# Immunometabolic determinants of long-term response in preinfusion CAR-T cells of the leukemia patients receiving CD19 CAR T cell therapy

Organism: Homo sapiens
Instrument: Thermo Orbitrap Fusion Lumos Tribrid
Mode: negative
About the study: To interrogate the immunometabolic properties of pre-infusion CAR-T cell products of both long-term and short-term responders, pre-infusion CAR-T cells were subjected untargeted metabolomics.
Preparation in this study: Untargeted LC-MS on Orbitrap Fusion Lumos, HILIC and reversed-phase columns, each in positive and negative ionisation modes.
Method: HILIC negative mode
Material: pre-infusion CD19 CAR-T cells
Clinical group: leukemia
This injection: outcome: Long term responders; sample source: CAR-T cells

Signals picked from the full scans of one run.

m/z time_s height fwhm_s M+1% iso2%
319.0269 494 1.5e5 5 - -
189.0403 494 4.0e4 8 - -
235.9207 494 3.8e4 49 - -
431.8349 495 3.0e4 23 - -
202.0531 495 1.1e5 5 - -
314.8733 495 9.6e4 65 - -
288.9088 496 1.9e5 41 - -
434.8611 496 1.8e5 59 29 -
202.0994 496 1.2e5 15 - -
315.9274 496 1.0e5 65 - -
246.9584 496 2.9e4 56 - -
74.0247 497 1.1e5 3 - -
272.0862 497 3.3e4 4 - -
454.8718 497 3.3e4 25 - -
295.8876 497 3.2e4 20 - -
97.0659 497 3.0e4 72 - -
352.8576 497 2.8e4 38 - -
278.0003 497 2.5e5 6 - -
174.0407 497 5.0e4 7 - -
416.1412 497 3.2e4 4 - -
115.0400 498 1.9e5 4 - -
186.0384 498 1.2e5 5 - -
297.2435 498 4.0e4 97 - -
366.8861 498 3.7e4 24 - -
202.8096 498 4.6e4 10 - -
231.0595 498 4.4e4 3 - -
476.9081 498 2.9e4 25 - -
313.9308 499 2.6e5 57 - -
124.1219 499 2.5e5 3 - -
202.0543 499 1.2e5 5 - -
371.8682 499 1.2e5 52 - -
201.6822 499 1.1e5 3 - -
96.9762 499 1.1e5 56 - -
197.9942 499 7.6e4 76 - -
355.9777 499 7.3e4 7 - -
234.9289 499 7.1e4 37 - -
274.8802 499 6.5e4 22 - -
392.8507 499 5.3e4 58 - -
89.8136 499 4.1e4 10 - -
536.8752 499 2.9e4 10 - -
279.9973 499 2.7e4 8 - -
375.8942 499 5.8e4 32 - -
294.9423 499 4.6e4 25 - -
391.9082 499 4.4e4 43 - -
129.0194 500 1.2e5 46 - -
172.9660 500 4.9e4 5 - -
136.9362 500 2.7e4 66 - -
99.0087 501 1.0e5 18 - -
284.0984 501 4.3e4 4 - -
201.0772 501 3.6e4 59 - -
202.1256 501 2.8e4 8 - -
73.0295 502 3.1e5 20 - -
133.0142 502 2.9e5 6 - -
88.0040 502 2.5e5 49 - -
72.9931 502 2.0e5 45 - -
103.0037 502 2.0e5 3 - -
147.0299 502 1.4e5 10 - -
129.0193 502 1.3e5 17 - -
257.0278 502 1.0e5 4 - -
242.0514 502 7.8e4 5 - -
161.0091 502 6.1e4 4 - -
202.4758 502 6.1e4 8 - -
152.9863 502 5.7e4 8 - -
138.0421 502 5.7e4 8 - -
139.0012 502 5.2e4 6 - -
188.0563 502 4.9e4 6 - -
162.0155 502 3.9e4 4 - -
105.0193 502 3.8e4 67 - -
97.0294 502 3.5e4 9 - -
159.0299 502 3.4e4 8 - -
237.0616 502 2.9e4 4 - -
255.0718 502 2.8e4 3 - -
175.0615 502 2.7e4 52 - -
99.0088 502 1.2e5 19 - -
113.0356 502 1.0e5 7 - -
145.0506 502 9.1e4 102 - -
125.0244 502 6.7e4 6 - -
308.0986 502 4.0e4 9 - -
305.0114 502 3.9e4 7 - -
383.1142 502 3.4e4 7 - -
277.0328 502 3.3e4 5 - -
314.9797 502 3.1e4 34 - -
87.0088 503 3.1e5 29 - -
221.0122 503 1.2e5 5 - -
225.0615 503 5.5e4 4 - -
213.0490 503 5.0e4 7 - -
221.0664 503 5.0e4 11 - -
182.0222 503 4.5e4 6 - -
295.0046 503 2.8e4 21 - -
213.0012 503 2.7e4 33 - -
200.0337 503 3.8e4 5 - -
83.0502 503 2.7e4 59 - -
114.0197 505 1.3e5 139 - -
296.0515 505 1.5e5 7 - -
156.9441 505 6.2e4 61 - -
174.0885 505 4.6e4 5 - -
172.9652 505 3.7e4 10 - -
140.0117 505 3.4e4 6 - -
232.9300 505 3.3e4 5 - -
465.9908 505 3.3e4 5 - -
312.8989 506 1.1e5 58 - -
388.0138 506 5.7e4 7 - -
286.8980 506 3.7e4 34 - -
131.0826 506 3.7e4 5 - -
508.8126 506 3.3e4 27 - -
101.0244 506 1.7e5 38 - -
129.0557 506 1.6e5 9 - -
175.0247 506 1.3e5 3 - -
355.0880 506 2.9e4 11 - -
299.0065 507 2.8e4 24 - -
309.0396 507 5.0e4 4 - -
101.0244 508 1.6e5 3 - -
364.8890 508 6.8e4 8 - -
146.9659 509 5.8e4 7 - -
311.9015 509 1.7e5 52 - -
268.9420 509 8.3e4 44 - -
372.8657 509 7.7e4 52 - -
233.9784 509 6.8e4 56 - -
293.9454 509 6.7e4 34 - -
250.9935 509 3.1e4 4 - -
197.0071 509 2.7e4 5 - -
293.8909 510 2.9e5 62 - -
174.9546 510 2.7e5 69 - -
294.8882 510 1.9e5 65 - -
201.6848 510 9.8e4 10 - -
76.9700 510 8.2e4 82 - -
430.8354 510 7.8e4 52 42 -
214.9681 510 4.9e4 58 - -
412.8249 510 4.8e4 57 - -
211.9307 510 4.5e4 61 - -
209.9338 511 1.1e5 63 - -
115.0037 511 3.0e5 8 - -
202.4730 511 9.5e4 4 - -
288.9687 511 6.9e4 6 - -
263.9396 512 1.1e5 55 22 -
202.0494 512 7.5e4 11 20 -
202.0447 512 5.6e4 4 - -
89.8136 512 4.0e4 12 - -
127.0765 512 3.7e4 36 - -
178.0086 512 2.9e4 3 - -
715.1022 512 2.9e4 4 - -
302.9662 512 2.8e4 15 - -
201.1138 512 2.7e4 71 - -
71.0138 512 2.7e4 16 - -
73.0295 512 2.7e5 7 - -
116.0254 512 1.9e5 38 - -
424.0333 512 1.8e5 5 15 -
368.0375 512 1.3e5 6 14 -
450.0409 512 9.6e4 7 - -
165.0192 512 9.4e4 57 - -
502.0105 512 8.5e4 5 - -
153.9911 512 8.2e4 8 - -
510.0617 512 7.3e4 6 - -
168.9906 512 6.8e4 9 - -
138.9707 512 5.7e4 4 - -
173.0454 512 4.5e4 52 - -
532.0441 512 4.1e4 4 - -
510.0065 512 2.6e4 5 - -
95.0251 513 1.2e5 73 - -
444.0326 513 7.4e4 6 - -
406.0225 513 4.2e4 5 - -
116.9285 513 1.9e5 24 - -
111.0088 513 1.4e5 5 - -
171.0662 513 1.1e5 32 - -
273.8910 513 3.9e4 17 - -
693.1189 513 2.7e4 3 - -
195.0509 514 2.3e5 15 8 -
115.0401 514 2.1e5 56 - -
129.0558 514 1.8e5 53 - -
143.0714 514 1.2e5 62 - -
346.0306 514 6.5e4 6 - -
171.0064 514 6.0e4 5 - -
91.0302 514 1.3e5 9 - -
98.0247 514 1.3e5 15 - -
466.0144 514 1.2e5 6 - -
175.0248 514 1.2e5 4 - -
331.0718 514 8.9e4 6 - -
112.0152 514 8.2e4 92 - -
114.0276 514 6.7e4 4 - -
487.9964 514 4.5e4 6 - -
312.8904 514 4.4e4 10 - -
548.0178 514 3.1e4 7 - -
324.0505 514 3.1e4 3 - -
123.0089 514 2.8e4 113 - -
73.0294 515 2.8e5 4 - -
257.0278 515 6.9e4 7 - -
166.9838 515 5.9e4 26 - -
586.0958 515 5.7e4 6 - -
201.3520 515 4.5e4 9 - -
187.0724 515 4.2e4 6 - -
202.1087 515 3.9e4 5 - -
353.0536 515 3.2e4 6 - -
201.6858 515 1.2e5 11 - -
136.9912 515 5.8e4 84 - -
378.1337 515 4.7e4 5 - -
184.0020 515 3.0e4 5 - -
112.9993 516 3.0e5 67 - -
334.8729 516 1.2e5 15 - -
260.9755 516 7.7e4 17 - -
274.9060 516 5.0e4 15 - -
